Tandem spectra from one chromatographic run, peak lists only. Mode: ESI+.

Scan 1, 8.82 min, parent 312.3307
[
88.076 Th, 148
105.033 Th, 27
149.062 Th, 126
184.889 Th, 26
310.312 Th, 55
312.331 Th, 999
]

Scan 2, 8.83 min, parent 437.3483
[
184.891 Th, 44
287.242 Th, 26
419.335 Th, 29
420.345 Th, 21
435.284 Th, 17
437.347 Th, 999
]

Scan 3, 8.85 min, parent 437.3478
[
95.085 Th, 74
109.104 Th, 84
121.103 Th, 50
133.104 Th, 72
135.123 Th, 50
137.138 Th, 55
149.100 Th, 45
177.168 Th, 73
184.892 Th, 190
189.167 Th, 47
233.198 Th, 58
235.178 Th, 55
287.239 Th, 138
419.334 Th, 43
423.371 Th, 65
435.244 Th, 49
435.271 Th, 56
437.348 Th, 999
]

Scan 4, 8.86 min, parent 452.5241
[
184.890 Th, 40
387.256 Th, 33
450.417 Th, 134
452.526 Th, 999
]

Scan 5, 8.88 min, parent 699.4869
[
117.094 Th, 13
148.008 Th, 7
158.966 Th, 8
175.137 Th, 12
226.953 Th, 32
311.301 Th, 8
331.217 Th, 7
349.190 Th, 7
387.252 Th, 7
389.257 Th, 15
401.241 Th, 9
447.300 Th, 8
621.432 Th, 13
679.466 Th, 8
696.463 Th, 20
696.582 Th, 8
696.965 Th, 9
697.398 Th, 11
697.472 Th, 38
697.613 Th, 10
697.973 Th, 16
699.487 Th, 999
]

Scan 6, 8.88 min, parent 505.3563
[
184.892 Th, 148
252.879 Th, 36
486.414 Th, 52
488.433 Th, 102
489.437 Th, 42
502.357 Th, 57
502.857 Th, 36
503.345 Th, 51
503.450 Th, 42
505.356 Th, 999
]

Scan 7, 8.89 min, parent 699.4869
[
117.093 Th, 15
158.967 Th, 6
175.138 Th, 9
226.955 Th, 24
233.182 Th, 7
306.283 Th, 9
311.295 Th, 6
349.190 Th, 13
389.260 Th, 12
390.264 Th, 6
401.239 Th, 6
447.293 Th, 14
505.341 Th, 6
563.383 Th, 6
679.468 Th, 6
696.463 Th, 8
696.601 Th, 8
696.960 Th, 11
697.474 Th, 23
697.586 Th, 7
697.971 Th, 13
699.487 Th, 999
]

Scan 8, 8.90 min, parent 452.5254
[
387.250 Th, 42
450.411 Th, 124
452.526 Th, 999
]

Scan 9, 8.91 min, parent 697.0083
[
81.033 Th, 357
117.094 Th, 701
157.106 Th, 662
158.966 Th, 295
175.135 Th, 564
186.128 Th, 355
226.950 Th, 432
233.176 Th, 380
273.186 Th, 259
313.200 Th, 342
389.257 Th, 709
447.298 Th, 849
505.335 Th, 375
563.374 Th, 520
621.427 Th, 292
664.953 Th, 290
679.467 Th, 318
693.470 Th, 999
693.533 Th, 339
694.474 Th, 670
694.576 Th, 481
695.481 Th, 644
]

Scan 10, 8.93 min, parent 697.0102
[
117.093 Th, 409
157.106 Th, 424
175.136 Th, 392
186.130 Th, 197
226.955 Th, 177
233.180 Th, 400
313.204 Th, 183
331.217 Th, 205
371.248 Th, 259
389.257 Th, 535
447.301 Th, 748
505.337 Th, 449
563.385 Th, 490
564.383 Th, 180
621.431 Th, 261
664.445 Th, 175
679.470 Th, 282
693.465 Th, 999
693.980 Th, 175
694.471 Th, 596
694.588 Th, 541
695.480 Th, 596
]

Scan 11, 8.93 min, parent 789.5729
[
108.087 Th, 6
175.133 Th, 5
184.074 Th, 8
226.957 Th, 8
233.178 Th, 5
357.284 Th, 14
358.286 Th, 13
359.285 Th, 10
397.276 Th, 24
398.284 Th, 6
415.288 Th, 24
416.292 Th, 7
433.292 Th, 6
605.568 Th, 8
786.555 Th, 6
787.582 Th, 14
789.574 Th, 999
]

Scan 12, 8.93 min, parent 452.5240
[
184.890 Th, 28
187.040 Th, 24
357.286 Th, 32
396.374 Th, 34
450.355 Th, 24
450.416 Th, 117
452.526 Th, 999
]

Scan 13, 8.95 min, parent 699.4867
[
117.092 Th, 17
175.134 Th, 10
226.955 Th, 9
233.177 Th, 6
389.257 Th, 9
447.300 Th, 15
505.342 Th, 12
563.385 Th, 10
621.422 Th, 7
679.468 Th, 8
696.480 Th, 7
697.477 Th, 7
699.487 Th, 999
]

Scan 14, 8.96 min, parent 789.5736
[
184.076 Th, 6
226.957 Th, 5
357.283 Th, 16
358.286 Th, 13
359.290 Th, 6
397.277 Th, 27
398.283 Th, 7
415.289 Th, 31
416.293 Th, 5
786.558 Th, 8
787.560 Th, 21
789.574 Th, 999
]

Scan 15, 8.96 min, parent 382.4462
[
105.072 Th, 60
150.129 Th, 174
362.354 Th, 66
382.447 Th, 999
]

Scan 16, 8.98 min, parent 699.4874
[
117.093 Th, 12
175.135 Th, 9
186.128 Th, 8
226.954 Th, 15
313.202 Th, 8
389.255 Th, 10
447.295 Th, 16
505.344 Th, 6
506.344 Th, 5
563.386 Th, 9
621.423 Th, 12
679.467 Th, 8
697.468 Th, 6
699.488 Th, 999
]

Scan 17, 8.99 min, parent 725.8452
[
252.882 Th, 28
320.866 Th, 41
409.275 Th, 54
409.780 Th, 27
438.290 Th, 40
447.296 Th, 46
448.308 Th, 32
554.878 Th, 33
593.338 Th, 64
621.335 Th, 42
621.427 Th, 57
661.459 Th, 27
722.471 Th, 31
723.143 Th, 44
723.399 Th, 72
723.515 Th, 93
723.616 Th, 45
725.841 Th, 999
]

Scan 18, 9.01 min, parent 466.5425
[
187.039 Th, 52
242.290 Th, 56
401.276 Th, 36
464.434 Th, 101
466.542 Th, 999
]

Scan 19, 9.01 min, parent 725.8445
[
117.091 Th, 28
175.135 Th, 28
184.077 Th, 34
184.894 Th, 28
226.954 Th, 30
252.879 Th, 29
313.204 Th, 25
320.868 Th, 55
380.256 Th, 35
380.759 Th, 28
389.259 Th, 26
409.275 Th, 36
467.318 Th, 28
467.818 Th, 26
593.337 Th, 29
661.441 Th, 31
679.465 Th, 27
722.483 Th, 36
723.410 Th, 50
723.500 Th, 60
723.966 Th, 28
725.843 Th, 999
]

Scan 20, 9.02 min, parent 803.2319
[
157.106 Th, 21
158.966 Th, 22
184.077 Th, 23
226.957 Th, 48
371.754 Th, 20
380.253 Th, 34
409.272 Th, 22
409.775 Th, 26
438.298 Th, 39
467.318 Th, 49
496.338 Th, 38
496.837 Th, 35
525.357 Th, 27
554.384 Th, 41
737.516 Th, 25
795.559 Th, 22
799.587 Th, 28
800.535 Th, 63
800.586 Th, 34
801.033 Th, 26
801.538 Th, 52
803.235 Th, 999
]

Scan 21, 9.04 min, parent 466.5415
[
129.989 Th, 66
184.891 Th, 52
187.040 Th, 32
464.427 Th, 100
464.530 Th, 52
466.542 Th, 999
]

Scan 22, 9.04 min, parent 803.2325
[
184.077 Th, 40
186.125 Th, 33
226.955 Th, 49
380.252 Th, 23
409.279 Th, 30
438.292 Th, 36
467.313 Th, 49
525.360 Th, 24
525.866 Th, 28
554.377 Th, 26
563.388 Th, 24
583.409 Th, 32
621.429 Th, 31
768.501 Th, 33
769.005 Th, 32
799.591 Th, 46
800.546 Th, 34
800.611 Th, 66
801.035 Th, 22
801.535 Th, 66
801.607 Th, 37
803.233 Th, 999
]

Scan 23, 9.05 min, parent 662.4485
[
101.061 Th, 63
158.967 Th, 100
184.892 Th, 102
226.952 Th, 102
252.883 Th, 95
265.967 Th, 76
320.848 Th, 68
320.869 Th, 119
599.446 Th, 75
622.032 Th, 131
640.746 Th, 57
658.937 Th, 98
659.453 Th, 175
659.506 Th, 180
659.941 Th, 52
660.434 Th, 64
660.505 Th, 79
662.449 Th, 999
]

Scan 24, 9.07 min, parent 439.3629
[
287.240 Th, 52
436.400 Th, 999
437.404 Th, 471
439.365 Th, 420
]

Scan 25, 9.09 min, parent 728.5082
[
724.985 Th, 39
725.507 Th, 359
725.843 Th, 455
726.177 Th, 309
726.511 Th, 164
726.839 Th, 56
728.509 Th, 999
]

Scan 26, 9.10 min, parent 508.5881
[
488.437 Th, 28
506.369 Th, 25
506.443 Th, 27
508.589 Th, 999
]

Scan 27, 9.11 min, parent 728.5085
[
117.093 Th, 12
175.136 Th, 11
447.300 Th, 16
505.341 Th, 9
563.387 Th, 11
621.428 Th, 14
725.509 Th, 192
725.843 Th, 209
725.994 Th, 9
726.178 Th, 142
726.511 Th, 60
726.842 Th, 35
728.509 Th, 999
]

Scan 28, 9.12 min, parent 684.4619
[
87.046 Th, 26
216.928 Th, 28
226.953 Th, 36
357.207 Th, 23
661.459 Th, 37
661.969 Th, 45
680.955 Th, 155
681.329 Th, 23
681.457 Th, 80
681.960 Th, 34
682.418 Th, 29
682.464 Th, 53
682.625 Th, 26
684.464 Th, 999
]

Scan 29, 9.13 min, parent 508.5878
[
184.895 Th, 36
226.954 Th, 24
488.427 Th, 26
506.433 Th, 25
506.581 Th, 27
508.588 Th, 999
]

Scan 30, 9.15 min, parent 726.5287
[
117.093 Th, 900
157.108 Th, 327
157.127 Th, 311
175.137 Th, 530
186.128 Th, 245
233.181 Th, 302
313.203 Th, 261
320.872 Th, 295
331.216 Th, 475
389.257 Th, 712
438.288 Th, 283
447.298 Th, 999
448.302 Th, 226
505.345 Th, 540
563.383 Th, 665
621.427 Th, 656
679.468 Th, 605
723.391 Th, 318
723.473 Th, 251
723.518 Th, 322
724.476 Th, 396
724.977 Th, 567
]

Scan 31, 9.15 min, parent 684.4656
[
226.955 Th, 99
343.218 Th, 47
357.283 Th, 64
661.457 Th, 54
661.966 Th, 61
680.952 Th, 213
681.452 Th, 245
681.496 Th, 122
682.506 Th, 86
684.461 Th, 999
]

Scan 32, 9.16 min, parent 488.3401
[
90.981 Th, 280
158.966 Th, 506
184.895 Th, 267
216.926 Th, 354
226.955 Th, 256
233.119 Th, 999
486.383 Th, 215
]

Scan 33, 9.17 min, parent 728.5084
[
117.093 Th, 9
157.107 Th, 5
175.135 Th, 7
233.177 Th, 6
389.255 Th, 12
447.298 Th, 11
505.342 Th, 14
563.385 Th, 9
621.423 Th, 10
679.468 Th, 8
725.509 Th, 115
725.842 Th, 128
726.176 Th, 86
726.513 Th, 42
726.847 Th, 16
728.508 Th, 999
]

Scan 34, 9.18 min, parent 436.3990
[
184.893 Th, 240
185.892 Th, 32
252.883 Th, 44
434.386 Th, 39
436.399 Th, 999
]

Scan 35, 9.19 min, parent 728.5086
[
175.134 Th, 7
337.110 Th, 9
389.255 Th, 13
447.298 Th, 13
505.340 Th, 13
563.383 Th, 10
679.470 Th, 8
725.509 Th, 149
725.842 Th, 180
726.175 Th, 133
726.510 Th, 63
726.844 Th, 26
728.508 Th, 999
]

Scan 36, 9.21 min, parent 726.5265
[
117.092 Th, 726
157.103 Th, 388
186.128 Th, 480
226.955 Th, 644
313.204 Th, 386
320.866 Th, 353
331.214 Th, 367
337.109 Th, 478
380.254 Th, 318
389.255 Th, 708
409.270 Th, 357
438.293 Th, 628
447.299 Th, 960
467.315 Th, 502
467.816 Th, 474
505.340 Th, 999
563.385 Th, 749
621.429 Th, 502
679.471 Th, 886
723.401 Th, 367
723.505 Th, 843
724.487 Th, 509
]

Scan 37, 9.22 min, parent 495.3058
[
85.104 Th, 18
90.977 Th, 18
158.966 Th, 39
184.891 Th, 15
226.954 Th, 13
242.287 Th, 30
270.318 Th, 34
271.323 Th, 12
476.433 Th, 32
495.307 Th, 999
]

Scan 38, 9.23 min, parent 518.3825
[
249.069 Th, 41
305.135 Th, 229
361.198 Th, 999
362.202 Th, 234
417.262 Th, 544
418.263 Th, 133
473.324 Th, 265
474.329 Th, 85
]

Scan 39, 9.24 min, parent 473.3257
[
184.892 Th, 41
200.953 Th, 49
249.070 Th, 293
305.133 Th, 560
306.137 Th, 139
337.117 Th, 49
361.198 Th, 999
362.199 Th, 254
417.261 Th, 208
418.268 Th, 78
473.330 Th, 45
]

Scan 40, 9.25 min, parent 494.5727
[
85.102 Th, 7
90.978 Th, 5
158.967 Th, 10
184.892 Th, 6
242.287 Th, 18
270.317 Th, 10
476.433 Th, 14
494.572 Th, 999
]

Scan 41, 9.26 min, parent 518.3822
[
158.969 Th, 85
177.049 Th, 97
184.892 Th, 179
261.154 Th, 206
270.323 Th, 79
305.131 Th, 282
361.198 Th, 999
362.199 Th, 301
417.258 Th, 546
418.265 Th, 330
473.323 Th, 287
474.325 Th, 115
]

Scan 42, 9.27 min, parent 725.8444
[
117.091 Th, 26
157.106 Th, 23
186.130 Th, 25
226.956 Th, 29
252.881 Th, 23
388.854 Th, 18
389.255 Th, 27
409.276 Th, 31
438.297 Th, 40
438.794 Th, 18
447.300 Th, 21
467.319 Th, 20
496.333 Th, 35
496.841 Th, 18
505.343 Th, 29
554.378 Th, 17
563.378 Th, 29
621.421 Th, 21
679.475 Th, 22
723.398 Th, 87
723.510 Th, 32
725.841 Th, 999
]

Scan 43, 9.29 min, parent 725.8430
[
226.955 Th, 18
320.870 Th, 17
351.233 Th, 16
380.248 Th, 29
389.254 Th, 26
409.269 Th, 16
438.296 Th, 26
447.295 Th, 25
467.320 Th, 29
467.821 Th, 29
496.341 Th, 19
496.840 Th, 18
505.338 Th, 25
525.358 Th, 28
563.389 Th, 17
621.414 Th, 17
667.339 Th, 21
679.476 Th, 17
722.822 Th, 32
723.401 Th, 48
723.511 Th, 37
725.843 Th, 999
]

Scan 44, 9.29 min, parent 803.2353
[
158.966 Th, 24
175.134 Th, 15
186.127 Th, 17
226.954 Th, 34
389.258 Th, 17
409.275 Th, 18
438.290 Th, 20
467.316 Th, 28
467.817 Th, 17
496.339 Th, 29
496.845 Th, 15
525.354 Th, 24
526.368 Th, 13
554.380 Th, 18
554.887 Th, 16
583.402 Th, 17
612.424 Th, 21
679.466 Th, 14
795.555 Th, 18
801.555 Th, 16
801.596 Th, 17
803.233 Th, 999
]

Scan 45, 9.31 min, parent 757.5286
[
117.092 Th, 13
157.107 Th, 7
157.121 Th, 8
175.134 Th, 14
186.124 Th, 7
226.955 Th, 11
233.179 Th, 8
352.904 Th, 7
389.255 Th, 10
447.300 Th, 13
505.338 Th, 9
563.373 Th, 8
621.423 Th, 10
679.462 Th, 8
737.516 Th, 5
754.512 Th, 6
757.529 Th, 999
]

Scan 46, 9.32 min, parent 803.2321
[
117.089 Th, 18
184.077 Th, 14
226.953 Th, 42
380.254 Th, 14
409.274 Th, 44
409.779 Th, 19
438.291 Th, 30
447.298 Th, 21
467.315 Th, 34
467.820 Th, 16
496.336 Th, 34
496.837 Th, 14
505.338 Th, 18
525.355 Th, 32
554.375 Th, 30
612.419 Th, 17
621.428 Th, 17
758.035 Th, 14
795.552 Th, 20
800.600 Th, 16
801.520 Th, 17
803.234 Th, 999
]

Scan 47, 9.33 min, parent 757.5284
[
117.094 Th, 10
175.136 Th, 9
186.127 Th, 7
226.955 Th, 6
233.181 Th, 8
331.213 Th, 7
389.258 Th, 8
447.301 Th, 12
505.345 Th, 10
563.386 Th, 11
621.426 Th, 8
679.469 Th, 7
737.514 Th, 6
757.529 Th, 999
]

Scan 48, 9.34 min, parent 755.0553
[
117.093 Th, 787
157.107 Th, 533
175.137 Th, 794
186.127 Th, 456
206.141 Th, 294
233.178 Th, 471
313.201 Th, 232
331.211 Th, 394
371.251 Th, 235
389.253 Th, 585
390.261 Th, 253
447.299 Th, 999
505.341 Th, 723
506.350 Th, 257
563.380 Th, 574
564.390 Th, 232
621.430 Th, 620
679.465 Th, 325
737.515 Th, 460
751.527 Th, 578
752.523 Th, 672
753.539 Th, 405
]

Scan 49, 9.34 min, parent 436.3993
[
184.891 Th, 249
252.879 Th, 73
434.381 Th, 48
436.400 Th, 999
]

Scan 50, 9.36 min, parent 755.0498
[
115.077 Th, 230
117.093 Th, 612
157.108 Th, 578
175.136 Th, 484
186.126 Th, 742
215.148 Th, 293
226.953 Th, 283
331.215 Th, 337
389.256 Th, 787
447.297 Th, 999
448.303 Th, 265
505.340 Th, 968
506.346 Th, 230
563.382 Th, 801
621.426 Th, 621
622.431 Th, 235
679.468 Th, 461
737.508 Th, 384
738.524 Th, 245
751.520 Th, 618
752.158 Th, 236
752.515 Th, 356
]

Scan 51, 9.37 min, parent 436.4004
[
184.892 Th, 287
185.891 Th, 32
252.884 Th, 30
433.460 Th, 40
434.381 Th, 59
436.399 Th, 999
]

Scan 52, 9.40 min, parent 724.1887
[
226.956 Th, 131
380.247 Th, 168
409.274 Th, 224
409.773 Th, 164
438.294 Th, 172
447.295 Th, 198
467.321 Th, 246
467.828 Th, 166
496.339 Th, 167
496.838 Th, 180
505.334 Th, 169
525.362 Th, 183
563.380 Th, 152
583.415 Th, 137
621.435 Th, 129
679.480 Th, 210
680.472 Th, 145
720.492 Th, 502
720.995 Th, 959
721.499 Th, 999
722.002 Th, 198
722.504 Th, 337
]

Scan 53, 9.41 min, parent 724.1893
[
117.092 Th, 153
186.125 Th, 130
226.954 Th, 142
320.865 Th, 143
357.283 Th, 98
389.255 Th, 100
409.275 Th, 185
409.775 Th, 131
438.288 Th, 169
447.300 Th, 155
467.312 Th, 193
496.336 Th, 170
505.344 Th, 127
554.378 Th, 116
583.395 Th, 97
679.464 Th, 159
720.489 Th, 413
720.994 Th, 748
721.418 Th, 111
721.495 Th, 999
722.000 Th, 286
722.503 Th, 368
]

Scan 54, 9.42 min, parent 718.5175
[
158.972 Th, 265
175.135 Th, 442
226.958 Th, 514
262.258 Th, 534
313.201 Th, 458
380.250 Th, 484
409.274 Th, 699
438.293 Th, 674
447.296 Th, 618
467.317 Th, 999
467.816 Th, 302
468.317 Th, 291
496.333 Th, 345
496.841 Th, 345
505.341 Th, 314
525.359 Th, 482
525.865 Th, 291
554.383 Th, 388
612.420 Th, 375
679.469 Th, 274
715.526 Th, 330
716.544 Th, 385
]

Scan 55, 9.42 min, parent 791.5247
[
108.089 Th, 92
117.092 Th, 70
175.137 Th, 65
226.954 Th, 168
233.178 Th, 76
409.274 Th, 78
438.296 Th, 153
467.323 Th, 64
467.815 Th, 65
496.345 Th, 160
496.843 Th, 66
525.356 Th, 70
583.402 Th, 80
605.564 Th, 91
756.518 Th, 160
757.017 Th, 104
757.531 Th, 999
758.031 Th, 894
758.533 Th, 376
759.030 Th, 167
788.050 Th, 86
788.552 Th, 74
]

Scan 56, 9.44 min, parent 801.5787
[
117.093 Th, 491
186.127 Th, 266
226.954 Th, 778
351.231 Th, 376
362.933 Th, 266
380.255 Th, 491
389.259 Th, 363
409.273 Th, 365
438.296 Th, 723
438.793 Th, 430
447.296 Th, 345
467.316 Th, 694
467.818 Th, 369
496.335 Th, 999
496.839 Th, 331
525.360 Th, 687
554.389 Th, 416
583.406 Th, 468
679.468 Th, 296
736.547 Th, 268
737.513 Th, 584
795.553 Th, 349
]

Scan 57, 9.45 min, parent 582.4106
[
90.978 Th, 29
158.967 Th, 58
184.889 Th, 39
200.952 Th, 28
226.953 Th, 75
242.851 Th, 27
242.927 Th, 29
252.885 Th, 35
579.400 Th, 33
579.487 Th, 29
580.416 Th, 41
580.897 Th, 27
582.412 Th, 999
]

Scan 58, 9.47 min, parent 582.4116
[
90.978 Th, 29
129.988 Th, 29
158.968 Th, 71
184.891 Th, 44
226.955 Th, 65
252.880 Th, 70
310.842 Th, 28
579.424 Th, 38
580.405 Th, 26
580.444 Th, 47
582.413 Th, 999
]

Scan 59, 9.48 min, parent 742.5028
[
226.955 Th, 56
265.968 Th, 50
433.245 Th, 17
467.317 Th, 23
505.340 Th, 29
706.985 Th, 17
720.503 Th, 27
725.511 Th, 76
725.831 Th, 23
726.180 Th, 19
737.525 Th, 19
738.551 Th, 16
738.841 Th, 17
739.201 Th, 18
739.532 Th, 40
740.044 Th, 20
740.564 Th, 54
742.507 Th, 999
]

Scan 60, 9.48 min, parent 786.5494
[
81.031 Th, 11
108.088 Th, 16
117.093 Th, 26
175.137 Th, 30
186.129 Th, 13
206.143 Th, 11
226.954 Th, 30
389.254 Th, 13
505.349 Th, 18
605.555 Th, 12
621.428 Th, 18
622.430 Th, 13
679.465 Th, 12
737.508 Th, 11
757.538 Th, 16
783.548 Th, 22
783.604 Th, 20
783.883 Th, 34
784.216 Th, 24
784.543 Th, 22
784.600 Th, 16
786.549 Th, 999
]

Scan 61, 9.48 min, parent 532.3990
[
90.979 Th, 497
158.966 Th, 505
184.891 Th, 216
226.954 Th, 398
375.216 Th, 444
376.214 Th, 154
431.279 Th, 385
467.315 Th, 137
487.340 Th, 146
532.394 Th, 999
]

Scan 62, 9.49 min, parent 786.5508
[
117.094 Th, 20
157.104 Th, 9
158.964 Th, 10
175.136 Th, 9
184.075 Th, 13
186.128 Th, 12
226.955 Th, 24
233.181 Th, 15
389.258 Th, 9
447.298 Th, 18
505.343 Th, 13
563.381 Th, 22
605.543 Th, 7
621.420 Th, 16
622.426 Th, 9
679.467 Th, 10
783.543 Th, 10
783.601 Th, 16
783.883 Th, 21
784.217 Th, 14
784.543 Th, 8
786.552 Th, 999
]

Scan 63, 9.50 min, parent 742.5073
[
129.989 Th, 19
200.957 Th, 19
216.922 Th, 18
226.954 Th, 56
265.967 Th, 55
357.290 Th, 21
447.306 Th, 17
505.342 Th, 22
677.486 Th, 16
679.467 Th, 23
719.509 Th, 37
720.024 Th, 30
725.509 Th, 38
725.840 Th, 36
739.189 Th, 31
739.523 Th, 50
740.514 Th, 24
740.570 Th, 79
742.505 Th, 999
]

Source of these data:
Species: Homo sapiens
Instrument: impact
Study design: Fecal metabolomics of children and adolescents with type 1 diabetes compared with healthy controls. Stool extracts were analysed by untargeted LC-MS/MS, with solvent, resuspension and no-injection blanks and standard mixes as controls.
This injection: clinical group: healthy; method: C18 reverse phase, positive ESI, Bruker Maxis Impact; material: feces; extract: methanol-water (1:1)
Title: SEED Grants - - Fecal
